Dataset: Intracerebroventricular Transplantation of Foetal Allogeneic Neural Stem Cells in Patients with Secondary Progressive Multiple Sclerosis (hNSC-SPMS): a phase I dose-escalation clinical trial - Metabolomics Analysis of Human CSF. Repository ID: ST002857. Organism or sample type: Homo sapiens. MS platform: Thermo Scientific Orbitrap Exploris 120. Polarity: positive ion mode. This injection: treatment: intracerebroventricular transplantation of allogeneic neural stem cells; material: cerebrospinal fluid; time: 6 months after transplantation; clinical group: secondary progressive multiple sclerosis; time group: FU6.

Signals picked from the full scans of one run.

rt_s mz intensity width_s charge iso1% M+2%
127 550.8454 5.5e4 2 - - -
127 576.8444 5.3e4 2 - - -
127 772.6222 5.2e4 10 - - -
127 725.5573 5.0e4 2 - - -
127 821.6511 4.9e4 2 - - -
127 429.0888 4.4e4 8 - - -
128 225.0430 5.5e5 1 - - -
128 80.9479 4.7e5 1 - - -
128 811.6695 3.9e5 10 1 50 -
128 813.6854 3.5e5 12 1 49 13
128 788.6171 3.2e5 11 1 50 -
128 812.6175 2.9e5 11 1 53 18
128 810.5998 2.9e5 1 1 50 -
128 180.9898 2.6e5 1 - - -
128 833.6512 2.5e5 1 1 45 -
128 785.6536 2.4e5 9 1 42 -
128 835.6673 2.4e5 1 1 50 -
128 834.5994 2.3e5 1 1 46 -
128 249.0585 2.0e5 1 - - -
128 286.3104 2.0e5 2 - - -
128 325.1986 1.9e5 2 - - -
128 265.0897 1.8e5 1 - - -
128 82.9450 1.7e5 2 - - -
128 138.9954 1.5e5 1 - - -
128 186.9810 1.5e5 1 - - -
128 807.6359 1.4e5 1 1 45 -
128 746.6067 1.4e5 7 1 39 -
128 208.0319 1.1e5 1 - - -
128 183.9856 1.1e5 1 - - -
128 266.0871 1.1e5 1 - - -
128 608.8772 1.0e5 7 - - -
128 796.6220 9.7e4 10 1 54 -
128 782.5692 9.1e4 1 - - -
128 411.2718 8.4e4 3 - - -
128 818.6041 8.1e4 1 - - -
128 354.8947 7.8e4 2 - - -
128 759.6379 7.7e4 9 - - -
128 556.8601 7.6e4 4 - - -
128 760.5863 7.4e4 16 1 77 -
128 226.0424 7.3e4 1 - - -
128 265.0530 6.6e4 1 - - -
128 209.0291 6.3e4 1 - - -
128 774.6013 5.2e4 11 - - -
128 770.8512 4.9e4 6 - - -
128 624.8477 4.7e4 6 - - -
128 731.6067 4.0e4 9 - - -
128 693.1174 4.3e5 5 1 54 37
128 298.1108 3.2e5 1 - - -
128 272.2584 1.8e5 1 - - -
128 151.1230 1.2e5 1 - - -
128 799.6692 9.0e4 12 1 51 -
128 784.5857 6.0e4 12 - - -
128 91.5047 5.4e4 3 - - -
128 375.2119 6.7e5 1 1 18 -
128 151.1118 3.7e5 1 - - -
128 109.0650 2.7e5 1 - - -
128 443.1993 2.3e5 1 - - -
128 385.1673 1.6e5 1 - - -
128 447.3107 1.5e5 1 - - -
128 491.2618 1.5e5 1 - - -
128 199.1805 6.8e4 24 - - -
128 429.0678 5.5e4 1 - - -
128 889.2331 4.2e4 3 - - -
129 241.0743 3.3e5 1 - - -
129 393.2977 8.8e4 5 - - -
129 538.1445 6.9e4 1 - - -
129 68.9935 6.8e4 8 - - -
129 151.0754 6.2e4 2 - - -
129 69.0446 4.7e4 8 - - -
129 415.2117 4.2e5 1 - - -
129 688.1620 3.6e5 2 1 57 42
129 258.2792 3.1e5 2 - - -
129 206.0668 3.0e5 1 - - -
129 209.1536 1.8e5 1 - - -
129 367.2092 8.1e4 2 - - -
129 90.0083 7.1e4 2 - - -
129 305.1723 4.9e4 8 - - -
129 404.3008 4.0e4 2 - - -
129 333.2037 4.0e4 12 - - -
129 321.0860 5.3e5 1 - - -
129 192.1383 2.8e5 1 - - -
129 215.1642 1.3e5 1 - - -
129 406.3380 1.2e5 4 2 56 -
129 150.0914 1.2e5 1 - - -
129 197.1536 1.1e5 1 - - -
129 640.2315 6.9e4 3 - - -
129 343.2857 5.6e4 3 - - -
129 391.3329 5.5e4 4 - - -
129 928.2691 4.8e4 2 - - -
129 595.2229 4.8e4 3 - - -
129 169.1223 4.6e4 7 - - -
129 337.2350 4.2e4 9 - - -
129 409.2562 6.6e5 2 1 23 -
129 924.2705 2.8e5 8 1 80 63
129 431.0681 2.7e5 2 - - -
129 785.1844 1.4e5 10 - - -
129 371.3165 8.8e4 12 - - -
129 449.0788 8.8e4 2 - - -
129 450.2904 8.7e4 1 - - -
129 263.1616 6.4e4 5 - - -
129 181.1223 6.0e4 2 - - -
129 330.3367 6.0e4 1 - - -
129 641.2322 5.9e4 2 - - -
129 536.1657 4.2e4 3 - - -
130 485.1127 2.5e5 2 1 36 22
130 211.1304 2.0e5 1 - - -
130 645.1870 1.9e5 3 1 46 40
130 161.1073 1.4e5 1 - - -
130 407.8475 9.2e4 6 - - -
130 99.0555 7.6e4 2 - - -
130 265.1772 6.4e4 1 - - -
130 125.0962 6.0e4 2 - - -
130 243.1955 6.0e4 2 - - -
130 383.2590 5.2e4 4 - - -
130 359.2406 4.5e4 1 - - -
130 299.1829 3.5e5 8 1 17 -
130 929.2260 3.4e5 6 1 81 -
130 255.2319 2.0e5 3 1 17 -
130 165.1387 1.6e5 1 - - -
130 398.8423 9.6e4 4 - - -
130 283.0304 7.0e4 1 - - -
130 393.8319 6.1e4 3 - - -
130 335.2194 6.0e4 14 - - -
130 311.1854 7.1e5 1 - - -
130 173.1648 6.2e5 1 - - -
130 333.1673 2.7e5 1 - - -
130 397.3326 1.3e5 4 2 53 -
130 359.0285 1.0e5 2 - - -
130 111.5221 9.1e4 4 - - -
130 90.0083 7.6e4 1 - - -
130 277.2009 4.6e4 3 - - -
130 400.3381 4.3e4 3 - - -
130 857.1851 4.2e4 2 - - -
130 331.0023 4.0e5 1 - - -
130 130.5334 2.1e5 8 - - -
130 99.0139 1.6e5 4 - - -
130 407.3462 1.6e5 3 - - -
131 110.5219 4.9e5 8 - - -
131 124.0871 1.9e5 2 - - -
131 384.3250 1.1e5 6 2 52 -
131 339.2142 9.9e4 3 - - -
131 264.1933 9.6e4 1 - - -
131 242.2115 9.0e4 2 - - -
131 98.0137 7.9e4 5 - - -
131 433.7715 5.5e4 6 - - -
131 112.5195 4.4e4 2 - - -
131 209.1536 4.1e5 1 - - -
131 113.0711 3.0e5 2 - - -
131 484.1161 8.8e4 1 - - -
131 229.0682 8.7e4 2 - - -
131 119.0846 4.7e5 1 - - -
131 235.1304 4.5e5 1 - - -
131 852.2302 4.1e4 4 - - -
131 295.1176 6.3e5 1 - - -
131 299.1489 5.4e5 1 - - -
131 276.0956 4.8e5 1 - - -
131 119.0859 3.9e5 1 - - -
131 135.0805 3.6e5 1 - - -
131 867.3719 2.9e5 1 1 69 26
131 375.0774 2.3e5 1 - - -
131 573.1686 2.3e5 1 - - -
131 515.1365 2.0e5 1 - - -
131 446.2537 2.0e5 1 1 28 -
131 641.1561 1.6e5 1 - - -
131 495.1521 1.5e5 1 - - -
131 483.2490 1.4e5 1 - - -
131 494.2538 1.2e5 1 - - -
131 502.2800 8.9e4 1 - - -
131 135.0790 8.7e4 2 - - -
131 777.1312 7.1e4 1 - - -
131 283.1905 5.8e4 4 - - -
132 357.0668 6.4e5 1 1 10 -
132 266.1388 2.8e5 1 - - -
132 121.9663 2.7e5 8 - - -
132 391.0913 2.6e5 1 - - -
132 223.0089 2.1e5 1 - - -
132 435.0555 2.0e5 1 - - -
132 179.0928 1.7e5 2 - - -
132 243.5221 1.7e5 1 - - -
132 177.0546 1.7e5 1 - - -
132 249.2061 1.7e5 1 - - -
132 473.2645 1.6e5 1 1 30 -
132 709.1478 1.6e5 5 - - -
132 174.1277 1.5e5 8 - - -
132 151.1117 1.5e5 1 - - -
132 481.0610 1.3e5 2 - - -
132 147.9837 1.3e5 5 - - -
132 149.0234 1.3e5 1 - - -
132 211.1692 1.2e5 1 - - -
132 299.0618 1.1e5 1 - - -
132 445.0108 9.3e4 1 - - -
132 88.0758 7.2e4 5 - - -
132 839.4193 7.0e4 1 - - -
132 77.9988 6.9e4 7 - - -
132 704.2124 4.1e4 4 - - -
132 295.1904 6.5e5 1 1 23 -
132 785.1468 1.4e5 3 1 59 -
132 350.3418 1.1e5 3 1 23 -
132 69.0446 9.6e4 1 - - -
132 277.1774 9.1e4 2 - - -
